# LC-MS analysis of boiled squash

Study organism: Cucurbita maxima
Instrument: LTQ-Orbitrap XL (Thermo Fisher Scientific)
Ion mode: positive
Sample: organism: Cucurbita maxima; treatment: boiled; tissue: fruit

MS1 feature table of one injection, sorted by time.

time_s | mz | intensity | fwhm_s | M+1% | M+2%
917 | 246.145 | 8.7e4 | 8 | - | -
917 | 328.160 | 6.3e4 | 8 | - | -
919 | 265.176 | 3.8e5 | 10 | 11 | -
919 | 242.100 | 2.3e5 | 8 | - | -
919 | 461.210 | 1.6e5 | 8 | 17 | -
919 | 290.081 | 9.7e4 | 8 | - | -
920 | 492.207 | 2.2e5 | 8 | 21 | -
920 | 221.092 | 2.2e5 | 20 | 12 | -
920 | 309.118 | 8.7e4 | 8 | - | -
920 | 469.131 | 6.7e4 | 8 | - | -
920 | 158.035 | 6.7e4 | 8 | - | -
920 | 220.123 | 6.3e4 | 8 | - | -
922 | 261.144 | 1.1e5 | 8 | - | -
922 | 247.129 | 1.0e5 | 8 | - | -
922 | 326.087 | 7.7e4 | 8 | - | -
925 | 396.151 | 9.3e4 | 7 | - | -
929 | 277.118 | 1.2e5 | 20 | 13 | -
929 | 551.853 | 6.5e4 | 61 | - | -
930 | 191.978 | 8.2e4 | 183 | - | -
930 | 251.034 | 5.9e4 | 146 | - | -
932 | 541.281 | 1.2e5 | 83 | - | -
932 | 318.155 | 1.1e5 | 10 | - | -
932 | 307.102 | 7.2e4 | 9 | - | -
932 | 190.979 | 6.5e4 | 250 | - | -
932 | 346.186 | 6.0e4 | 10 | - | -
934 | 378.176 | 3.2e5 | 9 | 19 | -
934 | 350.144 | 1.1e5 | 9 | - | -
934 | 398.202 | 8.8e4 | 9 | - | -
934 | 370.171 | 6.8e4 | 9 | - | -
934 | 284.170 | 6.0e4 | 7 | - | -
936 | 360.132 | 1.7e5 | 9 | 14 | -
936 | 267.144 | 7.7e4 | 9 | - | -
936 | 456.143 | 7.1e4 | 9 | - | -
936 | 388.163 | 6.0e4 | 9 | - | -
936 | 312.202 | 5.7e4 | 9 | - | -
937 | 144.982 | 3.4e5 | 54 | - | -
937 | 281.159 | 7.7e4 | 9 | - | -
937 | 326.217 | 6.9e4 | 14 | - | -
937 | 730.167 | 5.7e4 | 11 | - | -
937 | 119.107 | 5.7e4 | 9 | - | -
939 | 189.980 | 1.9e5 | 540 | - | -
939 | 452.285 | 1.4e5 | 9 | - | -
939 | 424.254 | 1.2e5 | 9 | - | -
939 | 233.150 | 8.4e4 | 7 | - | -
939 | 710.308 | 7.6e4 | 9 | - | -
939 | 693.281 | 6.5e4 | 9 | - | -
939 | 209.154 | 6.4e4 | 9 | - | -
939 | 399.186 | 6.3e4 | 14 | 17 | -
939 | 298.186 | 5.7e4 | 12 | - | -
941 | 189.123 | 1.7e5 | 9 | - | -
941 | 203.139 | 1.3e5 | 7 | - | -
941 | 235.175 | 1.2e5 | 26 | - | -
944 | 377.123 | 1.5e5 | 7 | 24 | -
944 | 430.171 | 1.3e5 | 9 | 23 | -
944 | 359.112 | 9.9e4 | 7 | - | -
944 | 413.144 | 7.3e4 | 9 | - | -
946 | 132.102 | 4.2e5 | 17 | - | -
948 | 386.202 | 1.0e5 | 9 | - | -
948 | 674.259 | 8.0e4 | 7 | - | -
948 | 224.092 | 6.0e4 | 9 | - | -
950 | 410.165 | 1.6e5 | 9 | 22 | -
950 | 148.953 | 1.2e5 | 154 | - | -
950 | 438.197 | 1.0e5 | 9 | - | -
950 | 130.008 | 7.9e4 | 216 | - | -
951 | 332.134 | 3.9e5 | 11 | 13 | -
951 | 360.165 | 1.6e5 | 9 | 14 | -
951 | 353.134 | 1.2e5 | 9 | - | -
953 | 229.155 | 5.8e4 | 16 | - | -
955 | 247.129 | 2.4e5 | 7 | 8 | -
955 | 448.226 | 1.7e5 | 9 | 44 | -
957 | 180.136 | 7.6e4 | 9 | - | -
957 | 255.134 | 7.6e4 | 9 | - | -
958 | 384.186 | 4.6e5 | 7 | 13 | -
958 | 450.197 | 3.1e5 | 7 | 21 | -
958 | 412.218 | 1.9e5 | 7 | 17 | -
958 | 261.144 | 1.9e5 | 9 | - | -
958 | 359.112 | 1.8e5 | 9 | 17 | -
958 | 478.228 | 6.9e4 | 7 | - | -
958 | 456.143 | 6.5e4 | 11 | 19 | -
960 | 458.159 | 7.2e4 | 9 | - | -
960 | 184.618 | 6.4e4 | 7 | - | -
962 | 195.088 | 5.8e5 | 18 | - | -
962 | 235.175 | 1.1e5 | 45 | - | -
962 | 199.029 | 9.4e4 | 332 | - | -
965 | 146.118 | 1.8e5 | 7 | - | -
967 | 548.255 | 1.2e5 | 9 | 18 | -
967 | 466.155 | 1.0e5 | 9 | - | -
971 | 247.129 | 1.3e5 | 9 | - | -
971 | 353.134 | 9.5e4 | 9 | 24 | -
971 | 439.182 | 9.2e4 | 9 | - | -
973 | 102.128 | 4.8e5 | 25 | - | -
973 | 324.201 | 5.9e4 | 9 | - | -
974 | 458.165 | 8.4e4 | 9 | 24 | -
976 | 582.239 | 3.2e5 | 9 | 28 | -
976 | 203.129 | 6.2e4 | 54 | - | -
978 | 448.254 | 3.2e5 | 8 | 20 | -
978 | 284.207 | 2.4e5 | 10 | 13 | -
978 | 373.127 | 9.0e4 | 8 | - | -
979 | 420.223 | 3.5e5 | 8 | 21 | -
979 | 403.196 | 1.7e5 | 8 | 18 | -
